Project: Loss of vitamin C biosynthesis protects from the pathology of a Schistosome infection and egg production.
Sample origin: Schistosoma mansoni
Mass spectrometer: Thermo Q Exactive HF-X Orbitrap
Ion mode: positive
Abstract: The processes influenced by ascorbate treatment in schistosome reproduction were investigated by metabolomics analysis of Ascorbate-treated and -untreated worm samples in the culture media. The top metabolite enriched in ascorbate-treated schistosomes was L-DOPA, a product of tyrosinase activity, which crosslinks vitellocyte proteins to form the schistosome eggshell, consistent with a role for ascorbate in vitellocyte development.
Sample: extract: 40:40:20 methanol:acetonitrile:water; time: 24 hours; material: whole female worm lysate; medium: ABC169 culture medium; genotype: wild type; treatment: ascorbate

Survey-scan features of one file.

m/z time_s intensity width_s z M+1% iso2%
120.081 77 1.7e6 7 - - -
428.372 77 1.5e6 6 - - -
440.372 77 1.5e6 6 - - -
202.143 77 1.1e6 8 - - -
727.573 77 1.0e6 9 - - -
237.123 77 1.0e6 5 - - -
204.123 77 6.5e5 9 - - -
300.472 77 6.2e5 6 - - -
233.149 78 2.0e6 5 - - -
434.338 78 1.8e6 3 - - -
279.170 78 1.8e6 6 - - -
94.065 78 1.6e6 9 - - -
108.080 78 1.4e6 7 - - -
606.448 78 1.3e6 9 - - -
144.101 78 1.3e6 11 - - -
208.116 78 1.2e6 10 - - -
538.421 78 1.1e6 5 - - -
225.415 78 1.1e6 8 - - -
124.083 78 9.5e5 17 - - -
420.201 78 9.5e5 18 - - -
125.059 78 7.0e5 15 - - -
174.148 78 6.1e5 7 - - -
454.291 79 2.2e6 3 - - -
468.307 79 2.1e6 3 - - -
508.339 79 2.1e6 5 - - -
565.313 79 2.0e6 5 - - -
313.273 79 1.8e6 3 - - -
530.322 79 1.8e6 5 - - -
518.321 79 1.7e6 8 - - -
526.312 79 1.7e6 5 - - -
576.401 79 1.7e6 7 1 56 -
98.984 79 1.6e6 21 - - -
247.166 79 1.5e6 5 - - -
308.090 79 1.3e6 3 - - -
226.180 79 1.3e6 3 - - -
623.316 79 1.3e6 3 - - -
361.273 79 1.2e6 3 - - -
559.323 79 1.2e6 3 - - -
328.138 79 1.1e6 6 - - -
389.305 79 1.1e6 3 - - -
538.386 79 1.1e6 9 - - -
245.185 79 1.1e6 10 - - -
339.289 79 1.1e6 5 - - -
269.160 79 1.1e6 5 - - -
371.326 79 1.0e6 5 - - -
256.175 79 8.7e5 6 - - -
452.312 79 7.9e5 5 - - -
536.369 79 7.6e5 5 - - -
528.306 79 7.1e5 3 - - -
536.164 79 7.1e5 7 - - -
812.542 79 6.9e5 9 - - -
99.055 79 4.8e5 25 - - -
112.075 79 4.2e5 20 - - -
208.154 81 1.8e6 5 - - -
131.117 81 1.5e6 8 - - -
206.138 81 1.4e6 6 - - -
128.070 81 1.1e6 17 - - -
151.096 81 1.0e6 8 - - -
188.128 81 7.9e5 20 - - -
130.086 81 7.8e5 15 - - -
227.127 81 6.7e5 8 - - -
109.076 81 3.7e5 16 - - -
90.091 82 6.6e5 24 - - -
243.206 83 1.4e6 7 - - -
241.154 83 1.3e6 7 - - -
220.117 83 1.1e6 16 - - -
95.060 83 7.0e5 8 - - -
773.588 83 6.5e5 6 - - -
425.135 83 6.2e5 16 - - -
798.590 83 4.6e5 8 - - -
113.107 83 3.4e5 7 - - -
627.533 84 1.8e6 6 1 46 -
638.307 84 1.5e6 6 - - -
840.573 84 1.3e6 14 - - -
285.122 84 1.0e6 16 - - -
755.539 84 5.3e5 6 - - -
766.535 84 4.9e5 6 - - -
665.460 84 4.4e5 5 - - -
401.340 84 4.1e5 11 - - -
824.614 84 4.0e5 7 - - -
839.561 84 3.4e5 6 - - -
821.587 84 3.1e5 9 - - -
742.571 84 3.0e5 7 - - -
823.602 84 2.9e5 9 - - -
305.123 86 8.1e5 17 - - -
86.060 86 6.3e5 25 - - -
186.123 86 4.8e5 8 - - -
112.087 86 4.5e5 7 - - -
409.161 86 2.7e5 11 - - -
147.112 86 2.4e5 19 - - -
392.287 86 2.4e5 7 - - -
166.092 87 3.1e5 9 - - -
136.061 89 1.7e6 23 - - -
234.076 89 7.2e5 24 - - -
462.145 89 5.6e5 11 - - -
445.119 89 5.5e5 14 - - -
848.554 89 4.0e5 22 - - -
144.065 89 3.2e5 15 - - -
180.101 89 2.3e5 13 - - -
231.170 89 2.1e5 8 - - -
72.081 89 1.5e5 44 - - -
268.103 90 9.8e5 33 - - -
114.066 90 2.8e5 9 - - -
185.092 90 2.4e5 17 - - -
218.138 90 1.3e5 9 - - -
181.097 90 1.3e5 9 - - -
227.127 90 1.1e5 10 - - -
166.091 91 6.5e5 10 - - -
223.063 91 2.3e5 5 - - -
182.081 91 2.2e5 17 - - -
297.122 91 2.1e5 5 - - -
172.096 91 1.4e5 17 - - -
145.133 92 3.6e5 14 - - -
416.227 92 1.7e5 7 - - -
120.044 92 1.4e5 10 - - -
445.232 93 7.4e5 6 - - -
250.050 93 5.2e5 20 - - -
108.080 93 3.3e5 14 - - -
70.065 93 3.2e5 15 - - -
214.090 93 2.9e5 15 - - -
376.258 93 2.6e5 6 - - -
81.045 93 2.4e5 11 - - -
159.112 93 2.3e5 19 - - -
258.279 93 2.3e5 15 - - -
96.044 93 2.2e5 19 - - -
166.098 93 1.8e5 5 - - -
213.148 93 1.2e5 7 - - -
166.082 94 5.0e5 16 - - -
199.107 94 2.8e5 27 - - -
206.057 94 2.2e5 16 - - -
149.096 94 1.1e5 8 - - -
146.081 95 3.0e5 24 - - -
402.179 95 1.8e5 22 - - -
168.093 95 1.3e5 9 - - -
194.081 95 1.2e5 17 - - -
181.025 97 1.5e6 18 - - -
114.055 97 2.5e5 23 - - -
98.984 97 2.0e5 16 - - -
204.102 97 1.1e5 9 - - -
116.070 98 1.9e6 41 - - -
798.540 98 3.2e5 25 - - -
355.069 98 2.3e5 16 - - -
821.528 98 2.3e5 18 - - -
265.107 98 2.3e5 17 - - -
463.146 98 2.1e5 8 - - -
184.096 98 1.9e5 8 - - -
246.169 98 1.4e5 10 - - -
782.616 98 1.4e5 13 - - -
194.117 98 1.3e5 14 - - -
145.097 98 1.3e5 14 - - -
322.077 98 8.4e4 8 - - -
118.064 99 6.4e5 7 - - -
774.628 99 1.1e5 6 - - -
793.558 99 9.8e4 11 - - -
367.165 100 4.6e5 5 - - -
183.101 100 2.0e5 7 - - -
136.021 100 1.9e5 18 - - -
713.420 100 1.9e5 22 - - -
797.623 100 1.8e5 18 - - -
237.184 100 1.6e5 10 - - -
822.633 100 1.1e5 8 - - -
874.571 100 1.1e5 8 - - -
725.529 100 9.7e4 7 - - -
93.057 101 1.8e5 16 - - -
798.592 101 1.2e5 8 - - -
374.216 101 1.1e5 6 - - -
87.062 101 1.0e5 9 - - -
171.149 102 1.1e6 48 - - -
166.127 102 3.2e5 8 - - -
420.200 102 1.3e5 9 - - -
144.982 103 1.3e6 15 - - -
429.088 103 2.8e5 24 - - -
695.357 103 1.7e5 7 - - -
124.075 103 9.9e4 8 - - -
185.117 103 8.7e4 7 - - -
183.091 104 3.8e5 20 - - -
176.139 104 3.8e5 15 - - -
288.180 104 1.9e5 18 - - -
199.180 106 1.9e5 18 - - -
376.233 106 1.9e5 10 - - -
793.592 106 1.5e5 6 - - -
256.175 106 1.4e5 20 - - -
471.305 107 1.6e5 16 - - -
447.116 107 1.0e5 8 - - -
849.558 108 1.6e5 18 - - -
279.093 108 9.1e4 7 - - -
118.083 109 1.5e6 11 - - -
118.084 110 1.5e6 9 - - -
856.582 110 4.4e5 23 - - -
156.138 110 3.1e5 6 - - -
118.075 110 2.5e5 28 - - -
444.221 110 2.1e5 26 - - -
104.992 110 2.0e5 7 - - -
844.523 110 1.8e5 24 - - -
600.392 110 1.5e5 10 - - -
127.075 110 1.4e5 6 - - -
223.169 110 1.2e5 14 - - -
118.110 111 1.2e6 14 - - -
820.523 111 4.3e5 14 - - -
540.425 111 2.9e5 20 - - -
185.128 111 2.5e5 35 - - -
317.324 111 1.9e5 9 - - -
142.122 111 1.9e5 10 - - -
236.141 111 1.6e5 11 - - -
419.169 111 1.5e5 14 - - -
129.102 111 1.0e5 10 - - -
124.052 112 1.9e5 14 - - -
354.284 112 1.5e5 15 - - -
432.248 112 1.4e5 25 - - -
770.565 112 1.4e5 13 - - -
831.569 114 4.7e5 17 - - -
225.415 114 4.4e5 25 - - -
116.107 114 2.5e5 24 - - -
138.091 114 2.5e5 32 - - -
219.133 114 2.4e5 32 - - -
829.553 114 2.2e5 26 - - -
159.112 114 1.8e5 9 - - -
237.123 114 1.6e5 24 - - -
77.810 114 1.5e5 32 - - -
438.297 114 1.5e5 10 - - -
212.200 114 1.4e5 7 - - -
77.844 114 1.2e5 36 - - -
416.227 115 2.3e5 30 - - -
141.110 115 1.8e5 22 - - -
755.539 115 1.4e5 17 - - -
300.470 116 2.1e5 33 - - -
432.279 116 1.6e5 16 - - -
268.263 116 1.6e5 12 - - -
427.279 116 1.3e5 25 - - -
118.084 117 1.8e6 9 - - -
118.079 117 7.3e5 8 - - -
243.182 117 4.9e5 9 - - -
239.105 117 1.8e5 26 - - -
781.620 117 1.7e5 8 - - -
993.654 117 1.5e5 6 - - -
773.588 117 1.4e5 23 - - -
236.122 117 1.4e5 12 - - -
118.110 118 1.8e6 9 - - -
118.063 118 1.4e6 11 - - -
105.042 118 1.4e6 5 - - -
118.094 118 9.1e5 20 - - -
257.146 118 6.2e5 13 - - -
120.090 118 5.4e5 39 - - -
236.168 118 4.8e5 22 - - -
118.078 118 4.6e5 8 - - -
230.247 118 2.6e5 11 - - -
388.253 118 1.9e5 48 - - -
89.079 118 1.0e5 11 - - -
77.822 120 1.8e5 56 - - -
792.588 120 1.7e5 42 - - -
118.110 122 1.7e6 24 - - -
128.134 122 3.4e5 20 - - -
233.149 122 2.8e5 15 - - -
184.169 123 9.5e5 22 - - -
795.608 123 2.5e5 16 - - -
925.662 123 2.4e5 14 - - -
849.558 123 1.7e5 8 - - -
544.338 123 1.7e5 10 - - -
77.878 123 1.4e5 25 - - -
122.081 124 5.6e5 20 - - -
222.052 124 4.6e5 38 - - -
155.154 124 1.4e5 9 - - -
223.107 125 4.0e5 13 - - -
163.122 125 2.3e5 16 - - -
123.058 125 2.3e5 10 - - -
578.417 125 2.2e5 8 - - -
118.425 125 2.0e5 23 - - -
317.323 125 1.7e5 11 - - -
84.507 125 1.6e5 66 - - -
173.078 125 1.4e5 6 - - -
127.086 126 1.6e5 26 - - -
243.684 126 1.2e5 5 - - -
878.666 126 1.1e5 27 - - -
730.591 126 1.1e5 7 - - -
118.063 127 1.4e6 3 - - -
140.069 127 3.5e5 9 - - -
117.749 127 1.8e5 40 - - -
217.104 127 1.8e5 7 - - -
118.094 128 7.6e5 10 - - -
119.083 128 5.8e5 16 - - -
179.125 128 1.5e5 23 - - -
136.075 128 9.8e4 16 - - -
114.066 131 1.6e5 24 - - -
212.149 131 1.1e5 18 - - -
119.086 131 1.0e5 7 - - -
775.603 132 2.3e5 22 - - -
824.614 132 1.5e5 30 - - -
923.648 132 1.4e5 6 - - -
846.541 132 1.4e5 10 - - -
732.587 132 1.2e5 11 - - -
111.117 132 7.8e4 7 - - -
899.646 133 3.4e5 35 1 60 -
927.677 133 2.7e5 38 - - -
793.555 133 2.5e5 25 - - -
798.539 133 2.3e5 8 - - -
790.535 133 2.2e5 13 - - -
546.399 133 2.1e5 30 - - -
752.557 133 1.9e5 9 - - -
773.588 133 1.4e5 17 - - -
87.062 133 8.8e4 10 - - -
84.064 134 1.7e5 16 - - -
187.126 134 7.3e4 11 - - -
174.148 135 4.5e5 7 - - -
253.118 135 2.6e5 30 - - -
155.081 135 1.0e5 10 - - -
288.179 135 8.6e4 9 - - -
151.096 136 4.2e5 20 - - -
300.199 136 1.7e5 23 - - -
821.528 136 1.1e5 14 - - -
468.388 136 1.0e5 24 - - -
274.273 137 3.4e5 39 - - -
74.097 137 3.2e5 6 - - -
125.071 137 1.4e5 15 - - -
99.091 137 9.7e4 9 - - -
273.120 139 1.9e6 7 - - -
158.040 139 6.0e5 6 - - -
146.117 139 2.8e5 7 - - -
155.154 139 2.8e5 15 - - -
166.097 139 1.9e5 24 - - -
77.809 139 8.4e4 18 - - -
118.110 140 1.4e6 6 - - -
130.086 140 7.2e5 11 - - -
168.123 140 2.6e5 17 - - -
554.441 140 2.0e5 8 - - -
440.409 140 1.7e5 27 - - -
757.555 140 1.2e5 20 - - -
121.065 140 1.0e5 16 - - -
90.055 141 1.4e6 38 - - -
482.404 141 1.6e5 17 - - -
369.383 141 1.2e5 25 - - -
118.123 142 5.0e5 9 - - -
165.113 142 2.7e5 34 - - -
877.662 142 2.4e5 56 - - -
162.112 142 2.2e5 11 - - -
134.081 142 2.0e5 19 - - -
158.154 142 1.9e5 47 - - -
208.169 142 1.9e5 10 - - -
119.092 142 1.9e5 25 - - -
216.123 142 1.3e5 19 - - -
124.112 142 1.2e5 22 - - -
329.173 142 1.1e5 7 - - -
156.102 142 8.5e4 11 - - -
228.195 142 8.4e4 6 - - -
246.133 142 8.0e4 17 - - -
848.555 143 1.6e5 20 - - -
118.100 143 1.3e5 15 - - -
172.152 143 9.7e4 10 - - -
118.093 144 4.9e5 8 - - -
98.096 144 1.2e5 20 - - -
84.044 144 1.2e5 20 - - -
189.123 144 1.1e5 8 - - -
391.284 144 8.7e4 10 - - -
118.088 145 1.9e6 18 - - -
118.110 145 1.4e6 6 - - -
118.063 145 1.1e6 8 - - -
192.159 145 6.5e5 15 - - -
176.128 145 3.0e5 19 - - -
168.065 145 2.7e5 20 - - -
133.105 145 2.1e5 7 - - -
83.061 145 1.8e5 17 - - -
730.537 145 1.2e5 7 - - -
841.646 145 1.1e5 11 - - -
173.078 145 1.0e5 16 - - -
97.076 145 8.4e4 6 - - -
748.576 145 8.0e4 16 - - -
300.180 145 8.0e4 14 - - -
84.619 145 7.9e4 10 - - -
223.063 145 7.9e4 9 - - -
824.553 145 7.4e4 7 - - -
88.075 147 2.1e6 57 - - -
102.091 147 1.6e6 17 - - -
130.086 147 1.4e6 17 - - -
118.078 147 6.6e5 5 - - -
123.080 147 3.3e5 10 - - -
750.541 147 3.3e5 47 - - -
367.164 147 2.0e5 10 - - -
107.060 147 1.7e5 9 - - -
821.586 147 1.5e5 36 - - -
744.553 147 1.2e5 15 - - -
223.032 147 1.2e5 13 - - -
203.995 147 1.2e5 9 - - -
732.586 147 1.1e5 8 - - -
791.626 147 1.1e5 10 - - -
256.175 147 9.7e4 10 - - -
817.647 147 8.4e4 9 - - -
127.086 147 8.4e4 10 - - -
149.074 147 6.7e4 9 - - -
98.071 148 9.4e5 5 - - -
81.045 148 3.3e5 9 - - -
736.574 148 1.6e5 25 - - -
119.083 149 3.9e5 13 - - -
174.148 149 2.6e5 8 - - -
175.107 149 2.6e5 8 - - -
721.555 149 1.9e5 18 - - -
284.185 149 1.6e5 11 - - -
144.979 149 1.6e5 8 - - -
144.949 149 1.3e5 20 - - -
526.430 149 1.1e5 28 - - -
77.843 149 7.5e4 14 - - -
313.320 150 8.6e5 33 - - -
